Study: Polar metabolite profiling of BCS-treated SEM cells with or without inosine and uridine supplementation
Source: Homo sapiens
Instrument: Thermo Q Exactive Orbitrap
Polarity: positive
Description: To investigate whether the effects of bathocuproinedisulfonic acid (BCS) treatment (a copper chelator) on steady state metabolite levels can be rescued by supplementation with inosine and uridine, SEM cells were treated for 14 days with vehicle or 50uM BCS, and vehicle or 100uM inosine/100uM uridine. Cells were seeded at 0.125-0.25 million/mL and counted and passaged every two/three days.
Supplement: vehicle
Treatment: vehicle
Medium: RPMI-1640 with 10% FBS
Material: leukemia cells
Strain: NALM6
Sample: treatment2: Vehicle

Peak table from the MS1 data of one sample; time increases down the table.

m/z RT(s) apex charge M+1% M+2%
232.043 970 1.2e5 - - -
706.225 971 7.0e4 - - -
244.154 973 4.9e4 - - -
118.088 974 8.9e4 - - -
828.758 974 4.9e4 - - -
227.212 976 6.6e4 - - -
244.023 976 6.0e4 - - -
274.994 976 5.0e4 - - -
261.121 980 7.9e4 - - -
706.081 980 7.7e4 - - -
119.086 981 2.3e5 - - -
256.263 981 5.4e4 - - -
993.906 981 5.2e4 - - -
256.983 982 5.7e4 - - -
391.960 982 5.2e4 - - -
712.219 986 5.4e4 - - -
234.061 986 4.6e4 - - -
311.945 987 5.6e4 - - -
133.097 987 4.5e4 - - -
621.819 988 7.0e4 - - -
710.650 989 4.8e4 - - -
220.133 992 6.4e4 - - -
421.000 993 5.0e4 - - -
104.071 994 4.8e5 - - -
118.089 994 1.0e5 - - -
351.937 999 7.8e4 - - -
163.071 1004 6.0e5 1 6 -
119.086 1004 1.7e5 1 15 -
375.937 1005 7.4e4 - - -
712.077 1009 5.0e4 - - -
706.368 1013 4.9e4 - - -
617.822 1017 5.9e4 - - -
452.880 1027 5.6e4 - - -
374.903 1028 1.4e5 - - -
119.086 1044 2.0e5 - - -
